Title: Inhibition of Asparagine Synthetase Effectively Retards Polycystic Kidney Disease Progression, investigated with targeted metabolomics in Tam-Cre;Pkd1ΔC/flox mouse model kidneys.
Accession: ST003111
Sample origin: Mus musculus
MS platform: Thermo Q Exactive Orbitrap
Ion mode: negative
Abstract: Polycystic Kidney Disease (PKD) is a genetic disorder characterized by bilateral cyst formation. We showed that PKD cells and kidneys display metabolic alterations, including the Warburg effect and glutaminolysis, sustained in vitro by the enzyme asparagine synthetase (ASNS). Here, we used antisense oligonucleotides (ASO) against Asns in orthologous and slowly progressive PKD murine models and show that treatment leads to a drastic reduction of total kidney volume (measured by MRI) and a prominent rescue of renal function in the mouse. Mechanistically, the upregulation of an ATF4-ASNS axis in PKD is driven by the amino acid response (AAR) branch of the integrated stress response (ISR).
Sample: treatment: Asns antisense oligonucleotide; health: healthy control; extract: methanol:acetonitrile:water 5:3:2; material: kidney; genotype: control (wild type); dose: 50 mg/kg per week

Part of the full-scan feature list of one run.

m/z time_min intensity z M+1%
154.062 0.67 1.2e6 - -
114.056 0.67 1.1e6 - -
112.986 0.68 5.3e7 1 2
68.996 0.68 9.9e6 - -
305.013 0.68 8.5e6 1 7
189.034 0.68 3.2e6 - -
157.037 0.68 2.5e6 - -
225.099 0.68 1.4e6 - -
458.794 0.68 1.4e7 1 9
456.796 0.68 1.4e7 - -
243.062 0.68 6.5e6 - -
267.074 0.68 6.3e6 1 12
376.870 0.68 5.5e6 - -
173.009 0.68 5.2e6 - -
454.798 0.68 4.4e6 - -
130.087 0.68 4.4e6 - -
440.739 0.68 3.3e6 - -
151.026 0.68 3.0e6 - -
374.872 0.68 2.8e6 - -
218.103 0.68 2.7e6 - -
180.067 0.68 2.6e6 - -
378.868 0.68 2.6e6 - -
116.072 0.68 2.5e6 - -
178.067 0.68 2.4e6 - -
178.051 0.68 2.3e6 - -
135.031 0.68 2.2e6 - -
128.035 0.68 1.8e6 - -
129.019 0.68 1.8e6 - -
80.917 0.68 1.7e6 - -
187.098 0.68 1.4e6 - -
239.115 0.68 1.3e6 - -
111.020 0.68 1.3e6 - -
111.009 0.68 1.0e6 - -
142.999 0.68 9.4e5 - -
160.062 0.68 8.9e5 - -
137.036 0.68 8.7e5 - -
383.114 0.68 8.6e5 - -
672.604 0.68 8.3e5 - -
71.014 0.68 8.0e5 - -
148.044 0.68 8.0e5 1 11
121.030 0.68 7.9e5 - -
259.130 0.68 6.8e5 - -
141.017 0.69 3.7e7 - -
326.111 0.69 2.2e6 1 13
212.090 0.69 1.5e6 - -
312.095 0.69 1.5e6 - -
194.989 0.69 1.4e6 - -
198.075 0.69 1.4e6 - -
205.035 0.69 1.1e6 - -
538.799 0.69 9.7e5 - -
540.797 0.69 9.6e5 - -
266.089 0.69 8.2e5 - -
134.047 0.69 7.8e5 - -
242.065 0.69 7.8e5 - -
398.120 0.69 7.2e5 - -
164.072 0.69 6.6e5 - -
209.004 0.69 2.7e6 - -
206.010 0.69 1.4e6 - -
130.944 0.69 6.5e5 - -
100.934 0.69 6.3e5 - -
358.995 0.70 1.8e6 1 10
276.992 0.70 1.5e6 1 6
440.998 0.70 1.2e6 1 9
523.001 0.70 9.5e5 1 17
156.991 0.70 8.9e5 - -
605.004 0.70 6.6e5 1 15
305.023 0.70 1.8e7 1 9
127.001 0.70 1.7e7 1 3
387.026 0.70 1.4e7 1 12
223.020 0.70 1.0e7 1 7
469.029 0.70 8.4e6 1 12
291.007 0.70 6.7e6 1 8
373.010 0.70 6.4e6 1 11
551.032 0.70 5.3e6 1 16
455.014 0.70 4.6e6 1 13
537.017 0.70 3.2e6 1 17
633.035 0.70 2.9e6 1 20
619.020 0.70 1.9e6 1 19
715.039 0.70 1.6e6 1 22
701.023 0.70 1.2e6 1 20
345.016 0.70 1.1e6 - -
427.019 0.70 6.5e5 1 12
731.012 0.71 1.2e6 1 22
716.997 0.71 9.2e5 1 16
141.017 0.71 6.6e7 - -
567.006 0.71 3.2e6 1 16
145.963 0.71 2.2e6 - -
649.009 0.71 2.0e6 1 19
470.988 0.71 1.9e6 1 13
634.994 0.71 1.3e6 1 14
485.003 0.72 4.2e6 - -
552.991 0.72 1.8e6 1 15
127.001 0.74 1.2e7 - -
568.965 0.75 9.0e5 - -
403.000 0.76 6.3e6 - -
320.997 0.76 5.8e6 - -
142.020 0.76 3.0e6 - -
388.984 0.76 2.4e6 - -
145.963 0.76 2.2e6 - -
306.981 0.76 1.9e6 - -
142.975 0.76 1.4e6 1 4
263.013 0.76 1.0e6 - -
360.990 0.76 9.9e5 1 12
181.009 0.76 1.1e6 1 6
404.958 0.76 8.5e5 1 9
746.987 0.77 7.2e5 - -
418.974 0.77 2.4e6 - -
500.977 0.77 2.1e6 - -
582.980 0.77 1.9e6 1 16
664.983 0.77 1.3e6 1 21
404.003 0.77 8.8e5 - -
486.962 0.77 8.6e5 1 15
442.993 0.77 7.8e5 - -
650.968 0.77 7.0e5 1 23
680.957 0.77 6.5e5 1 18
598.954 0.77 6.4e5 1 16
156.991 0.78 6.8e6 - -
99.006 0.78 1.4e6 - -
238.994 0.78 1.3e6 1 8
336.971 0.78 1.2e6 1 11
116.929 0.82 1.0e6 - -
116.929 0.84 1.1e6 - -
234.976 0.84 8.1e5 - -
130.087 0.88 8.4e5 1 7
83.025 0.89 9.3e5 - -
234.976 0.91 9.9e5 - -
83.025 0.92 8.1e5 - -
116.929 0.92 1.3e6 - -
116.929 0.93 1.4e6 - -
83.025 0.93 8.9e5 - -
83.025 0.95 9.4e5 - -
116.929 0.95 1.4e6 - -
83.025 1.01 9.6e5 - -
116.929 1.01 1.3e6 - -
234.976 1.02 1.0e6 - -
83.025 1.02 1.0e6 - -
116.929 1.03 1.4e6 - -
141.017 1.05 7.0e5 - -
234.976 1.08 1.1e6 - -
116.929 1.08 1.5e6 - -
83.025 1.09 1.1e6 - -
116.929 1.16 1.4e6 - -
83.025 1.20 1.1e6 - -
234.976 1.24 9.4e5 - -
116.929 1.24 1.4e6 - -
83.025 1.26 1.0e6 - -
116.929 1.29 1.4e6 - -
116.929 1.31 1.4e6 - -
83.025 1.31 9.4e5 - -
234.976 1.31 8.8e5 - -
145.963 1.32 2.0e6 - -
116.929 1.32 1.4e6 - -
83.025 1.36 9.9e5 - -
83.025 1.39 9.7e5 - -
116.929 1.44 1.3e6 - -
83.025 1.44 8.7e5 - -
234.976 1.47 8.4e5 - -
83.025 1.47 9.0e5 - -
83.025 1.50 8.1e5 - -
83.025 1.51 8.8e5 - -
141.017 1.51 6.3e5 - -
234.976 1.54 8.1e5 - -
116.929 1.56 1.3e6 - -
83.025 1.57 8.9e5 - -
141.017 1.58 6.3e5 - -
116.929 1.59 1.3e6 - -
83.025 1.59 9.0e5 - -
83.025 1.65 8.3e5 - -
116.929 1.70 1.3e6 - -
83.025 1.73 1.1e6 - -
78.919 1.73 7.4e5 - -
456.796 1.74 1.9e6 1 8
376.870 1.74 7.8e5 1 8
454.798 1.74 6.8e5 1 10
203.082 1.76 1.6e6 1 10
235.974 1.76 9.5e5 1 7
212.002 1.76 1.1e6 1 9
234.976 1.76 1.0e6 - -
178.067 1.78 7.7e5 2 15
185.075 1.79 1.7e6 2 16
192.083 1.79 1.5e6 2 16
221.082 1.79 1.1e6 1 13
199.090 1.79 9.0e5 2 20
356.103 1.79 6.5e5 1 15
362.719 1.79 6.4e5 - -
360.721 1.79 6.4e5 - -
116.929 1.80 2.5e6 - -
321.044 1.80 2.1e6 1 15
201.023 1.80 7.2e5 1 9
241.072 1.81 1.2e6 2 30
514.284 1.81 6.5e5 1 30
248.080 1.81 7.8e6 2 26
249.078 1.81 7.4e5 2 25
141.017 1.82 1.2e6 - -
497.167 1.82 1.0e6 1 26
171.103 1.82 8.4e5 - -
488.822 1.82 3.7e6 1 10
506.834 1.82 1.9e6 1 10
478.794 1.82 1.8e6 1 9
505.813 1.82 1.2e6 1 9
